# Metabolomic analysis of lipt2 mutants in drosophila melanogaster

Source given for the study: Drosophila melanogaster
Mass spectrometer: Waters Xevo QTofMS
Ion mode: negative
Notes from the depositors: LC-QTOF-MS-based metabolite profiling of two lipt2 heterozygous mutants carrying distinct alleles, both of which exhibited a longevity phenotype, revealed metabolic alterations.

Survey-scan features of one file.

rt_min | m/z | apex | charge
0.44 | 89.025 | 1.3e2 | -
0.44 | 101.025 | 1.2e2 | -
0.44 | 304.073 | 1.1e2 | -
0.44 | 71.014 | 9.6e1 | -
0.44 | 118.051 | 8.9e1 | -
0.44 | 268.105 | 8.1e1 | -
0.44 | 161.045 | 7.8e1 | 1
0.44 | 214.048 | 5.8e1 | -
0.44 | 496.178 | 5.3e1 | -
0.44 | 591.143 | 3.5e1 | -
0.45 | 376.103 | 7.5e2 | 1
0.45 | 466.126 | 7.2e2 | 1
0.45 | 718.220 | 3.4e2 | -
0.45 | 487.180 | 1.9e2 | -
0.45 | 430.159 | 1.3e2 | -
0.45 | 119.035 | 9.2e1 | -
0.45 | 501.122 | 8.7e1 | -
0.45 | 446.153 | 6.4e1 | -
0.45 | 506.154 | 5.5e1 | -
0.45 | 284.103 | 4.7e1 | -
0.45 | 556.166 | 4.3e1 | -
0.45 | 181.069 | 3.9e1 | -
0.45 | 753.208 | 3.4e1 | -
0.45 | 720.223 | 3.3e1 | -
0.45 | 473.175 | 1.9e1 | -
0.46 | 401.132 | 6.4e2 | 1
0.46 | 456.173 | 1.8e2 | -
0.46 | 341.114 | 1.2e2 | -
0.46 | 808.244 | 1.0e2 | -
0.46 | 215.033 | 2.9e1 | -
0.47 | 114.056 | 5.9e2 | 1
0.47 | 387.114 | 9.9e1 | -
0.47 | 294.125 | 6.1e1 | -
0.47 | 649.197 | 3.6e1 | -
0.49 | 559.175 | 4.6e1 | -
0.49 | 328.124 | 1.7e1 | -
0.50 | 482.129 | 1.3e2 | -
0.50 | 584.199 | 4.7e1 | -
0.50 | 99.010 | 3.9e1 | -
0.50 | 297.121 | 2.9e1 | -
0.50 | 271.107 | 2.2e1 | -
0.50 | 177.042 | 2.1e1 | -
0.51 | 242.080 | 2.2e2 | -
0.51 | 323.082 | 6.3e1 | -
0.51 | 665.211 | 4.5e1 | -
0.51 | 173.009 | 2.9e1 | -
0.52 | 140.011 | 3.7e2 | -
0.52 | 78.959 | 8.4e1 | -
0.52 | 116.072 | 7.8e1 | -
0.54 | 168.043 | 1.5e2 | 1
0.54 | 243.080 | 2.8e1 | -
0.58 | 154.059 | 3.0e1 | -
0.60 | 148.043 | 6.2e1 | -
0.60 | 156.990 | 5.3e1 | -
0.63 | 154.062 | 2.5e1 | -
0.63 | 142.977 | 1.7e1 | -
0.64 | 141.016 | 1.2e2 | 1
0.65 | 127.001 | 3.8e1 | -
0.67 | 146.079 | 2.9e1 | -
0.70 | 180.065 | 2.0e2 | -
0.70 | 162.042 | 3.5e1 | -
0.70 | 376.104 | 2.1e1 | -
0.72 | 217.003 | 8.1e1 | -
0.72 | 181.071 | 2.5e1 | -
0.75 | 156.991 | 4.9e1 | -
0.75 | 202.987 | 2.5e1 | -
0.80 | 253.071 | 6.3e2 | 1
0.80 | 78.959 | 3.6e1 | -
0.80 | 508.150 | 2.1e1 | -
0.80 | 96.968 | 1.7e1 | -
0.81 | 130.087 | 1.8e2 | 1
0.85 | 422.106 | 1.7e1 | -
0.86 | 102.056 | 6.9e1 | 1
0.86 | 146.261 | 4.8e1 | -
0.87 | 146.045 | 1.9e3 | 1
0.87 | 128.034 | 2.2e2 | -
0.88 | 132.029 | 7.9e2 | 1
0.88 | 333.062 | 4.7e1 | 1
0.89 | 88.040 | 5.1e1 | -
0.89 | 301.070 | 3.6e1 | -
0.89 | 331.048 | 3.2e1 | -
0.89 | 317.042 | 2.2e1 | -
0.91 | 115.004 | 3.0e1 | -
0.94 | 140.011 | 1.9e1 | -
0.96 | 127.004 | 1.7e1 | -
1.00 | 236.078 | 4.2e1 | -
1.01 | 413.088 | 6.2e1 | -
1.01 | 119.037 | 2.6e1 | -
1.02 | 195.049 | 6.9e3 | -
1.02 | 391.111 | 5.4e2 | -
1.02 | 489.081 | 2.1e1 | -
1.02 | 75.011 | 1.7e1 | -
1.04 | 293.028 | 3.1e2 | -
1.04 | 129.019 | 1.0e2 | -
1.04 | 292.925 | 9.9e1 | -
1.04 | 177.040 | 4.5e1 | -
1.06 | 96.969 | 8.1e2 | -
1.06 | 196.058 | 4.1e2 | -
1.06 | 194.947 | 2.5e2 | -
1.06 | 176.936 | 1.4e2 | -
